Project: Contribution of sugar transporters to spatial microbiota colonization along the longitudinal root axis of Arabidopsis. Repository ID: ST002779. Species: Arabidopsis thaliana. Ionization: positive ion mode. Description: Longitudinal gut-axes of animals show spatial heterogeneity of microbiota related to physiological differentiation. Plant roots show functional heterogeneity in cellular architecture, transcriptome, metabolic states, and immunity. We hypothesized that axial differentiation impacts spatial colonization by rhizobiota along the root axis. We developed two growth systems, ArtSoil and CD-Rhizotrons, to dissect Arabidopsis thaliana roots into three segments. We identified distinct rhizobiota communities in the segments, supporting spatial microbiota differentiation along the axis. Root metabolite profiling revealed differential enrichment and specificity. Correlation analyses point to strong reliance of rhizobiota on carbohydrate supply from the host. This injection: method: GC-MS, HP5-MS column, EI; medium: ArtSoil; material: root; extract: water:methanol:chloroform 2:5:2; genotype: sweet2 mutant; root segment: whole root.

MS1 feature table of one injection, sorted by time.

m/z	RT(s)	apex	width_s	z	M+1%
299.0	822	8.8e3	2	1	28
174.0	822	2.9e3	4	-	-
146.1	823	3.4e3	3	-	-
276.0	825	2.5e3	2	-	-
205.1	825	6.3e3	3	-	-
307.1	825	5.6e3	2	1	31
189.0	825	4.8e3	3	-	-
333.1	825	4.6e3	2	-	-
277.1	825	4.1e3	2	-	-
305.1	825	5.3e3	2	1	32
214.0	830	2.8e3	3	-	-
218.1	830	5.6e3	2	-	-
82.0	830	3.9e3	2	-	-
68.0	830	2.9e3	2	-	-
346.1	830	2.8e3	2	1	36
244.1	831	1.9e4	2	1	25
258.1	831	1.0e4	2	1	29
172.1	831	6.9e3	2	-	-
129.0	831	6.6e3	2	-	-
156.0	831	4.3e3	2	-	-
146.1	831	3.9e3	7	-	-
219.1	831	3.7e3	2	-	-
186.1	831	3.5e3	2	-	-
451.2	831	2.5e3	2	1	43
272.1	831	2.4e3	2	-	-
174.1	831	2.4e3	2	-	-
227.0	831	2.4e3	3	-	-
216.1	831	2.4e3	2	-	-
173.0	831	2.2e3	2	-	-
276.1	831	6.1e3	3	1	22
115.0	831	4.8e3	3	-	-
154.0	831	3.1e3	2	-	-
189.0	831	3.1e3	4	-	-
392.2	831	1.2e4	3	1	36
302.1	831	9.3e3	3	1	29
256.0	831	2.1e3	2	-	-
205.1	832	5.1e3	3	-	-
204.1	832	1.9e4	2	-	-
206.0	832	2.3e3	3	-	-
267.0	833	4.2e3	2	1	27
324.9	833	3.8e3	2	1	35
341.0	833	1.8e4	2	1	34
281.0	833	1.3e4	2	1	30
431.1	833	1.3e4	2	1	32
207.0	833	1.3e4	3	1	24
401.0	833	7.8e3	2	1	37
295.1	833	4.1e3	2	-	-
475.0	833	3.5e3	2	1	40
327.0	833	2.5e3	2	-	-
459.0	833	3.5e3	2	1	44
246.1	835	6.5e3	2	-	-
230.1	835	3.1e3	1	-	-
143.0	835	2.9e3	2	-	-
102.0	835	2.6e3	2	-	-
299.0	835	5.4e3	2	1	25
270.1	835	4.6e3	2	-	-
305.1	835	4.5e3	2	1	30
227.0	835	3.2e3	2	-	-
255.0	835	2.8e3	1	-	-
315.1	835	2.2e3	2	-	-
360.1	836	2.3e3	2	-	-
392.2	836	2.3e3	2	-	-
193.0	837	3.3e3	2	1	21
199.1	837	2.1e3	4	-	-
206.0	838	2.7e3	2	-	-
191.1	838	1.3e4	2	1	22
142.1	838	7.4e3	3	-	-
205.1	838	6.5e3	4	-	-
174.1	838	4.5e3	2	-	-
157.0	839	7.1e3	3	-	-
256.1	839	3.7e3	2	-	-
117.0	840	1.2e4	3	-	-
333.1	840	9.6e3	2	1	29
292.1	840	6.0e3	2	-	-
139.0	840	2.6e3	2	-	-
145.0	840	2.4e3	3	-	-
129.0	840	1.7e4	2	-	-
185.0	840	7.4e3	2	1	17
303.1	840	6.9e3	2	-	-
319.1	840	6.8e3	2	1	36
189.0	840	5.2e3	3	-	-
116.0	840	4.5e3	3	-	-
219.1	840	4.0e3	4	-	-
163.0	840	3.6e3	2	1	21
99.0	840	3.5e3	2	-	-
201.0	840	2.7e3	2	-	-
233.0	840	2.3e3	2	-	-
97.0	840	2.3e3	3	-	-
169.0	840	2.2e3	3	-	-
305.1	841	2.1e4	2	1	30
133.0	841	1.9e4	2	-	-
221.1	841	1.8e4	2	1	23
217.1	841	1.4e4	4	-	-
231.1	841	1.2e4	2	-	-
67.0	841	1.0e4	2	-	-
143.0	841	9.3e3	2	-	-
285.0	841	8.8e3	2	1	26
72.1	841	7.4e3	2	-	-
229.1	841	6.8e3	2	-	-
215.0	841	5.9e3	2	-	-
190.0	841	4.1e3	2	-	-
171.0	841	4.0e3	2	-	-
232.1	841	4.0e3	2	-	-
245.0	841	3.7e3	3	-	-
141.0	841	3.7e3	2	-	-
111.0	841	3.1e3	2	-	-
135.0	841	3.0e3	3	-	-
331.1	841	2.8e3	2	-	-
392.1	841	2.5e3	2	-	-
95.0	841	2.5e3	3	-	-
230.0	841	2.4e3	2	-	-
304.1	841	2.4e3	2	-	-
244.0	841	2.4e3	3	-	-
115.0	841	6.9e3	2	-	-
301.1	841	6.0e3	2	1	31
173.0	841	2.1e3	3	-	-
242.2	844	3.0e3	2	-	-
258.2	845	1.7e4	2	1	24
160.1	845	4.2e3	2	-	-
257.1	845	2.1e3	2	-	-
285.2	845	2.0e4	2	1	28
132.0	845	1.0e4	2	-	-
129.0	845	9.4e3	3	-	-
145.0	845	6.2e3	2	-	-
201.1	845	2.2e3	3	-	-
217.1	846	1.5e4	3	-	-
204.1	846	4.8e3	4	-	-
218.1	846	9.7e3	3	-	-
191.0	846	5.6e3	3	1	22
219.1	846	5.5e3	3	-	-
220.0	846	2.5e3	2	-	-
231.1	847	3.0e3	3	-	-
203.1	847	2.2e3	3	-	-
333.1	847	1.1e4	2	1	30
292.1	847	1.2e4	2	1	32
305.1	847	4.2e3	3	-	-
277.1	847	2.6e3	3	1	27
205.1	850	4.8e3	3	-	-
143.0	850	7.0e3	3	-	-
174.1	852	6.8e3	2	-	-
173.0	852	1.1e4	2	-	-
316.1	852	1.7e4	2	1	25
89.0	852	8.8e3	3	-	-
172.1	852	5.6e3	2	-	-
141.0	852	2.7e3	3	-	-
84.0	852	3.8e3	3	-	-
379.1	856	3.7e3	3	-	-
61.0	857	5.3e3	2	1	11
184.0	857	4.8e3	2	-	-
86.0	857	3.8e3	3	-	-
183.0	857	3.1e3	2	-	-
170.0	857	3.1e3	3	-	-
172.1	857	1.9e4	2	-	-
72.1	857	1.6e4	2	-	-
100.0	857	1.6e4	3	-	-
204.1	857	1.6e4	2	-	-
156.1	857	1.4e4	2	-	-
214.1	857	1.2e4	2	-	-
257.1	857	1.1e4	2	-	-
230.1	857	1.1e4	2	-	-
406.2	857	6.9e3	2	1	35
113.0	857	6.7e3	2	-	-
132.0	857	6.7e3	2	-	-
102.0	857	6.4e3	3	-	-
99.0	857	6.4e3	2	-	-
229.1	857	6.1e3	2	-	-
203.1	857	6.1e3	2	-	-
234.1	857	5.9e3	2	-	-
83.0	857	5.9e3	2	-	-
256.1	857	4.7e3	2	-	-
226.0	857	4.4e3	2	-	-
186.0	857	4.3e3	2	-	-
201.0	857	4.3e3	2	-	-
259.1	857	4.2e3	2	-	-
206.1	857	4.1e3	2	-	-
70.0	857	4.1e3	3	-	-
114.0	857	4.0e3	2	-	-
87.0	857	3.6e3	3	-	-
346.1	857	3.6e3	2	-	-
71.0	857	3.4e3	3	-	-
202.0	857	3.4e3	2	-	-
97.0	857	3.4e3	3	-	-
168.0	857	3.3e3	2	-	-
273.1	857	3.2e3	3	-	-
161.0	857	3.1e3	2	-	-
141.0	857	3.0e3	3	-	-
286.0	857	3.0e3	2	-	-
306.1	857	3.0e3	2	-	-
111.0	857	2.9e3	3	-	-
68.0	857	2.8e3	2	-	-
278.0	857	2.6e3	2	-	-
98.0	857	2.6e3	2	-	-
112.0	857	2.4e3	2	-	-
140.0	857	2.4e3	2	-	-
392.2	857	2.4e3	2	-	-
348.1	857	2.4e3	2	-	-
276.0	857	2.3e3	2	-	-
164.0	857	2.3e3	2	-	-
227.0	857	2.1e3	6	-	-
116.0	857	1.7e4	2	-	-
191.0	857	1.6e4	2	1	24
205.1	857	1.5e4	2	-	-
264.1	857	1.3e4	2	1	25
218.1	857	1.3e4	2	-	-
288.1	857	1.2e4	2	-	-
258.1	857	1.1e4	2	-	-
163.0	857	1.0e4	2	-	-
244.1	857	9.8e3	2	-	-
188.1	857	9.8e3	3	-	-
200.0	857	8.7e3	2	-	-
332.1	857	8.3e3	2	-	-
216.0	857	8.0e3	2	-	-
190.1	857	7.9e3	2	-	-
272.1	857	7.8e3	2	-	-
228.0	857	7.4e3	2	-	-
215.1	857	7.3e3	2	-	-
115.0	857	7.0e3	2	-	-
219.1	857	6.9e3	6	-	-
422.2	857	6.3e3	2	1	41
142.0	857	6.1e3	2	-	-
378.1	857	5.7e3	2	-	-
304.1	857	5.3e3	2	-	-
85.0	857	5.2e3	2	-	-
84.0	857	5.1e3	3	-	-
128.0	857	4.7e3	3	-	-
261.1	857	4.6e3	2	-	-
289.1	857	4.3e3	2	-	-
242.0	857	3.9e3	2	-	-
303.1	857	3.9e3	2	-	-
160.0	857	3.9e3	2	-	-
169.0	857	3.7e3	2	-	-
361.2	857	3.6e3	2	-	-
155.0	857	3.6e3	3	-	-
274.1	857	3.5e3	2	-	-
302.1	857	3.5e3	2	-	-
262.0	857	3.4e3	2	-	-
110.0	857	3.4e3	2	-	-
391.1	857	3.2e3	2	-	-
307.1	857	3.1e3	2	1	31
333.1	857	3.1e3	6	-	-
305.1	857	3.1e3	3	-	-
185.0	857	3.1e3	2	-	-
182.0	857	3.0e3	2	-	-
331.1	857	2.9e3	2	-	-
198.0	857	2.9e3	2	-	-
260.0	857	2.8e3	2	-	-
187.0	857	2.7e3	2	-	-
154.0	857	2.7e3	2	-	-
300.0	857	2.7e3	2	-	-
301.0	857	2.6e3	2	-	-
347.1	857	5.3e3	2	-	-
362.1	857	3.4e3	2	-	-
171.0	857	3.2e3	2	-	-
285.0	857	2.9e3	2	-	-
235.1	857	2.5e3	2	-	-
275.1	859	3.6e3	3	-	-
243.1	861	6.5e3	5	-	-
271.1	861	4.2e3	5	-	-
335.1	861	1.1e4	4	-	-
220.0	861	2.6e3	8	-	-
192.0	862	3.2e3	2	-	-
279.1	862	7.2e3	2	1	25
175.0	863	4.0e3	3	-	-
369.1	863	2.3e3	2	-	-
221.1	863	1.4e4	2	1	22
295.1	863	5.1e3	2	1	33
281.0	863	4.9e3	2	1	31
159.0	863	3.0e3	3	-	-
336.1	864	3.2e3	2	-	-
242.0	864	2.8e3	3	-	-
345.1	864	3.6e3	3	1	38
307.1	864	3.3e3	2	1	29
156.0	865	4.3e3	3	-	-
406.0	866	2.3e3	2	-	-
327.0	866	7.0e3	2	-	-
405.1	866	6.0e3	2	1	38
328.0	866	2.7e3	2	-	-
228.1	866	1.9e4	2	1	19
213.0	866	8.5e3	2	1	23
227.1	867	2.4e3	2	-	-
241.0	867	3.1e3	2	-	-
110.0	868	6.4e3	2	-	-
361.2	868	5.2e3	2	-	-
169.0	868	2.1e3	2	-	-
179.0	869	4.2e3	2	-	-
362.1	869	2.1e3	3	-	-
258.0	870	5.1e3	2	-	-
176.0	870	4.2e3	2	-	-
156.1	870	3.5e3	4	-	-
245.1	870	1.9e4	2	-	-
246.1	870	9.6e3	2	-	-
288.1	871	4.1e3	3	1	29
303.1	871	2.1e3	4	-	-
242.0	872	5.0e3	2	-	-
102.0	872	4.1e3	3	-	-
191.1	872	2.0e4	2	1	18
204.1	872	1.7e4	2	-	-
201.1	872	1.1e4	2	-	-
231.1	872	9.3e3	4	-	-
202.1	872	8.2e3	2	-	-
291.1	872	7.9e3	2	-	-
190.0	872	7.9e3	2	-	-
175.0	872	6.1e3	4	-	-
262.1	872	5.8e3	2	-	-
244.1	872	5.7e3	3	-	-
84.0	872	5.7e3	3	-	-
163.0	872	5.6e3	3	-	-
256.1	872	5.2e3	2	-	-
203.1	872	5.1e3	3	-	-
114.0	872	4.5e3	3	-	-
145.0	872	4.1e3	3	-	-
230.1	872	4.0e3	3	-	-
177.0	872	3.7e3	3	-	-
389.1	872	3.3e3	2	-	-
232.1	872	3.2e3	4	-	-
214.0	872	3.0e3	4	-	-
302.1	872	2.9e3	3	-	-
350.1	872	2.6e3	2	1	39
260.1	872	2.3e3	3	-	-
172.1	872	1.6e4	3	-	-
89.0	872	1.6e4	3	-	-
335.2	872	1.3e4	2	1	32
263.1	872	1.1e4	2	1	28
216.1	872	5.4e3	2	-	-
330.1	872	3.3e3	2	-	-
144.0	872	2.3e3	5	-	-
334.1	872	5.0e3	2	-	-
235.1	872	2.6e3	2	-	-
375.1	875	4.5e3	2	-	-
220.1	875	1.5e4	2	-	-
365.2	875	1.3e4	3	1	34
221.1	875	9.0e3	3	-	-
306.1	875	8.0e3	2	-	-
435.2	875	7.0e3	2	1	45
345.1	875	6.0e3	2	1	38
163.1	875	5.7e3	3	-	-
301.1	875	5.4e3	2	-	-
113.0	875	4.3e3	3	-	-
361.1	875	4.1e3	2	1	28
271.1	875	4.1e3	2	-	-
406.2	875	3.4e3	2	1	43
197.0	875	3.2e3	2	-	-
222.0	875	2.7e3	3	-	-
319.1	875	1.6e4	2	1	33
335.2	875	1.1e4	3	-	-
229.1	875	9.2e3	2	-	-
134.0	875	7.7e3	3	-	-
169.0	875	4.1e3	2	-	-
233.1	875	4.0e3	2	-	-
177.0	875	3.6e3	3	-	-
61.0	875	3.0e3	3	-	-
241.0	875	2.9e3	2	-	-
466.2	875	2.6e3	3	-	-
227.0	875	2.4e3	2	-	-
347.1	875	2.4e3	2	-	-
72.1	876	2.1e4	2	-	-
191.1	876	2.0e4	3	1	20
116.0	876	1.7e4	2	-	-
101.0	876	1.7e4	2	-	-
132.0	876	1.6e4	2	-	-
99.0	876	1.5e4	2	-	-
159.0	876	1.4e4	2	-	-
259.1	876	1.3e4	2	-	-
246.1	876	1.1e4	2	-	-
115.0	876	1.1e4	2	-	-
303.1	876	1.0e4	2	1	35
242.1	876	9.6e3	2	-	-
231.1	876	9.6e3	3	-	-
260.1	876	8.2e3	2	-	-
186.1	876	7.3e3	2	-	-
230.1	876	7.2e3	2	-	-
257.1	876	6.4e3	2	-	-
315.1	876	6.0e3	2	-	-
289.1	876	5.8e3	2	-	-
85.0	876	5.7e3	3	-	-
155.0	876	4.8e3	2	-	-
135.0	876	4.6e3	3	1	17
145.0	876	4.5e3	3	-	-
199.0	876	4.3e3	2	-	-
214.1	876	4.1e3	2	-	-
285.0	876	3.9e3	2	-	-
87.0	876	3.7e3	3	-	-
150.0	876	3.5e3	3	-	-
161.0	876	3.4e3	2	-	-
208.0	876	3.2e3	3	-	-
270.0	876	2.4e3	3	-	-
202.1	876	2.0e4	2	-	-
317.1	876	1.9e4	2	-	-
143.0	876	1.6e4	3	-	-
102.0	876	1.2e4	2	-	-
158.0	876	1.2e4	2	-	-
203.1	876	1.1e4	2	-	-
175.0	876	1.0e4	2	-	-
84.0	876	9.7e3	3	-	-
318.1	876	9.6e3	2	-	-
288.1	876	9.0e3	2	-	-
215.1	876	8.7e3	2	-	-
86.0	876	7.6e3	2	-	-
302.1	876	7.1e3	2	-	-
70.0	876	6.0e3	2	-	-
